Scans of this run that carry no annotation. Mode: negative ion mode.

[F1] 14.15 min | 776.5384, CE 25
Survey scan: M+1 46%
(126.9031,1000)

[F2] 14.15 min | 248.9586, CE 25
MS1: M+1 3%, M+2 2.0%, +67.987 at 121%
(112.9837,1000); (180.9106,67)

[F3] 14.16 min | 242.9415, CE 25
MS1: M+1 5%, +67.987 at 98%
(146.9592,277); (174.9541,1000); (226.9011,30)

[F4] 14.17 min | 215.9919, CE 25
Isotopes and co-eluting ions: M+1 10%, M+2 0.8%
(144.0072,23); (215.9916,1000)

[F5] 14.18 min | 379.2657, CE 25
(146.9592,51); (174.9541,1000); (242.9418,153)

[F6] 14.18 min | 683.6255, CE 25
(87.6564,229); (101.7643,252); (229.4869,237); (606.0684,205); (637.6187,1000)

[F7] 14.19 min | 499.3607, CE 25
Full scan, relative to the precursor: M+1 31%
(125.0952,741); (126.9034,120); (131.9058,116); (158.9768,277); (187.0958,431); (226.9645,307); (229.7604,137); (243.1222,408); (255.2309,1000); (261.1324,586); (276.3204,114); (294.8853,291); (499.3630,316)

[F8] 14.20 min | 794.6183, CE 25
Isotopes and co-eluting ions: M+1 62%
(126.9031,417); (187.8763,27); (219.0635,64); (764.5629,80); (779.5933,1000); (794.6170,644)

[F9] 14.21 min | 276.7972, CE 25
(126.9031,372); (174.9542,14); (209.0757,15); (276.7970,1000)

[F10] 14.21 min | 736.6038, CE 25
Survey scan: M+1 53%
(96.0302,43); (106.9675,54); (112.9837,1000); (213.7959,48); (357.0370,50); (385.3265,53); (453.8688,49); (634.8036,60); (640.1284,54); (682.5146,55)

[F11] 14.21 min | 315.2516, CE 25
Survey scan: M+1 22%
(112.9838,50); (144.9031,21); (152.0971,23); (178.8955,28); (178.9458,37); (246.9430,55); (287.2215,31); (313.2351,24); (315.2514,1000)

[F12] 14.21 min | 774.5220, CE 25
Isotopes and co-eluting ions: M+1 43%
(112.9837,64); (126.9031,1000); (131.0384,36); (208.7860,36); (282.0105,34); (357.0565,35); (364.6589,34); (391.8024,39)

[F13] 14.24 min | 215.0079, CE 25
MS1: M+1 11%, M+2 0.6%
(214.9589,6); (215.0079,1000); (215.0472,6); (215.0567,9)

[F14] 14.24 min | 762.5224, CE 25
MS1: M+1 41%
(126.9032,1000); (327.2319,21)

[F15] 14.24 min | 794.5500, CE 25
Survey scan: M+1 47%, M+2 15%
(126.9032,1000); (779.5937,173)

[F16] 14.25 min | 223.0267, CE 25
(126.9030,10); (154.9941,24); (177.1927,9); (179.1051,10); (179.1434,7); (223.0265,1000)

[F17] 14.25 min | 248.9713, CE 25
(112.9838,1000); (180.9109,72); (248.9715,916)

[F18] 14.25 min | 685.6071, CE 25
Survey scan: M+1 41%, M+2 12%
(91.9261,848); (130.9734,741); (357.3988,777); (428.0275,938); (610.1077,837); (616.8594,865); (683.2631,1000)

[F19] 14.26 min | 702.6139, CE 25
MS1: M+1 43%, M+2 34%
(78.9172,393); (118.1258,271); (144.8987,298); (396.6606,259); (421.1614,280); (666.6395,402); (702.6133,1000)

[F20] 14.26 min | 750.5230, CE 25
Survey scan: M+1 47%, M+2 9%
(126.9032,1000)

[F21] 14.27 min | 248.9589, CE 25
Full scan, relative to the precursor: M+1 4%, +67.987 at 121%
(112.9838,1000); (180.9103,81); (180.9712,21)

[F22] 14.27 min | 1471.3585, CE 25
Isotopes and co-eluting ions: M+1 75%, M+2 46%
(75.9603,36); (91.0203,492); (92.9995,104); (149.0078,384); (150.0082,25); (165.0389,813); (166.0387,82); (223.0264,1000); (224.0270,188); (225.0256,27); (227.2625,46); (239.0580,205); (240.0573,23); (297.0456,76)

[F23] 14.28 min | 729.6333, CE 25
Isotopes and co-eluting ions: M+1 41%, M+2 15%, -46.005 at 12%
(231.1001,1000); (291.0952,605); (402.2383,644); (418.4915,550); (443.3662,577); (547.2761,543)

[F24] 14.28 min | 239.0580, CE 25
(91.0205,30); (102.9551,373); (112.9842,40); (126.9033,26); (195.1373,39); (223.0265,1000); (239.0589,22)

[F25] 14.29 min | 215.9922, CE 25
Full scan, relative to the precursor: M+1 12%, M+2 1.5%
(144.0073,21); (215.9916,1000)

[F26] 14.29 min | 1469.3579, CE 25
(91.0205,418); (149.0077,440); (165.0392,805); (223.0265,1000); (239.0587,202); (263.9566,94); (297.0455,110); (301.0818,99); (649.3302,94); (756.3663,95); (888.3877,100); (936.0134,99); (1149.4105,113)

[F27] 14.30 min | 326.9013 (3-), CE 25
(77.7591,39); (97.8244,43); (102.9469,130); (109.8576,37); (146.9000,47); (146.9367,1000); (190.9260,891); (191.2657,39); (287.7278,38); (301.5469,149)

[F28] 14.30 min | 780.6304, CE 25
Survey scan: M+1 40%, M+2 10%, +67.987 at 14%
(112.1375,83); (112.9839,1000); (126.9030,114); (144.8824,66); (236.2842,63)

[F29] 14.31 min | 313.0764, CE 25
(75.0070,380); (91.0204,1000); (92.9997,55); (176.8989,208); (197.2191,58); (200.7789,55); (244.8860,235); (255.2316,116); (269.2100,67)

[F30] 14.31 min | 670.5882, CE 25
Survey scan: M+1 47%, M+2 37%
(84.0411,251); (135.0690,281); (191.8015,293); (293.0057,315); (380.8216,329); (405.8466,246); (516.1567,384); (530.5746,333); (670.5876,1000)

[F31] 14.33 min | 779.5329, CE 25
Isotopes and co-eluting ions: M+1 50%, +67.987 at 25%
(87.9235,190); (103.9184,393); (159.9328,208); (177.9549,139); (185.9475,219); (329.3792,113); (390.3669,103); (495.2997,364); (499.2892,168); (689.5253,114); (719.5079,153); (733.5273,721); (740.8632,112); (748.8632,131); (761.4927,154); (779.5292,1000)

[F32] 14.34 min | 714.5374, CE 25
(78.9172,1000); (97.9925,23); (248.9562,26); (279.2314,36); (282.9852,24); (368.3547,35); (401.6840,24); (411.3997,38); (423.3990,33); (440.3953,25); (666.6520,29); (667.6360,85); (668.6418,306)

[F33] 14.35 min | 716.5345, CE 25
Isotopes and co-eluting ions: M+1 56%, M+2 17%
(78.9172,129); (80.9151,1000); (106.9840,24); (110.9436,30); (175.8162,24); (216.0516,27)

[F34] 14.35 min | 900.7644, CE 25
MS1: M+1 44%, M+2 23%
(96.9582,41); (110.9405,50); (112.9839,47); (265.1462,1000); (279.1160,43); (279.2320,72); (289.2784,48); (345.3494,43); (478.3224,51); (555.2974,52)

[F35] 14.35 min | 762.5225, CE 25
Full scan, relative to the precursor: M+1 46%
(126.9032,1000)

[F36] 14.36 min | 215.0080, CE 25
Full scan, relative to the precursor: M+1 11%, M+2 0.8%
(214.9597,6); (214.9688,6); (215.0079,1000); (215.0564,7)

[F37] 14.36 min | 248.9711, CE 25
(112.9838,969); (180.9106,76); (248.9713,1000)

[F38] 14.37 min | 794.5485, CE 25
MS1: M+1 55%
(92.9548,21); (115.9190,124); (126.9032,1000); (158.9733,65); (168.0550,23); (292.1814,22); (470.5650,23); (777.5179,21); (779.5987,33)

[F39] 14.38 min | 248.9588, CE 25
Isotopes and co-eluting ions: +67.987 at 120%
(112.9837,1000); (136.9083,21); (180.9106,84)

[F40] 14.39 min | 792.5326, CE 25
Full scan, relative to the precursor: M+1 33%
(86.0595,24); (126.9031,1000); (127.9818,22); (144.8895,25); (238.9977,26); (430.8605,20); (547.1252,22)

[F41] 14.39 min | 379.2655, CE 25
(146.9592,34); (174.9540,1000); (242.9409,126)

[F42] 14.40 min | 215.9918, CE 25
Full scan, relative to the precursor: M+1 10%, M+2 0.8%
(144.0069,23); (215.9917,1000)

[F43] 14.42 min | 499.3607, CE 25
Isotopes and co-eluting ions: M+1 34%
(83.0484,103); (87.9110,97); (125.0953,1000); (126.9035,126); (158.9762,274); (187.0954,528); (226.9646,230); (232.1270,106); (243.1218,665); (250.8962,124); (255.2310,949); (261.1319,637); (294.8829,157); (296.1704,116); (452.9142,98); (499.3627,514)

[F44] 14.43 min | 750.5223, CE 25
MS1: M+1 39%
(112.9845,63); (126.9032,1000); (230.1842,45); (308.2050,30); (641.4978,29)

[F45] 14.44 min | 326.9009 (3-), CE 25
(87.5774,33); (102.9471,175); (110.8126,36); (110.9387,40); (112.9839,40); (126.9035,44); (146.8997,77); (146.9366,1000); (178.1428,41); (190.8904,40); (190.9259,953); (227.7736,35); (228.5827,68); (258.9132,41); (299.0103,38); (301.5404,67)

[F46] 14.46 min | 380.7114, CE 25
(105.2674,45); (126.9031,1000); (244.8867,94); (301.5418,49); (380.7115,754)

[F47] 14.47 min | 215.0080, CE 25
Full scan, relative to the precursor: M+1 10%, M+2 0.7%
(214.9586,9); (215.0077,1000)

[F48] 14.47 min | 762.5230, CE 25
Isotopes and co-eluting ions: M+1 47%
(112.9835,29); (126.9031,1000)

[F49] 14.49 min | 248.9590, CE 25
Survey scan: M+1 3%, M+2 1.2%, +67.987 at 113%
(112.9838,1000); (136.9075,27); (154.9719,45); (180.9108,44)

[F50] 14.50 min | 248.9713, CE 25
(112.9838,974); (136.9081,24); (154.9719,25); (180.9109,51); (248.9714,1000)

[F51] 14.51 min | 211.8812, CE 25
(126.9032,1000); (211.8806,236)

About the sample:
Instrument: Thermo Q Exactive Plus Orbitrap
Method: negative mode, reversed phase C18
Run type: pooled QC
This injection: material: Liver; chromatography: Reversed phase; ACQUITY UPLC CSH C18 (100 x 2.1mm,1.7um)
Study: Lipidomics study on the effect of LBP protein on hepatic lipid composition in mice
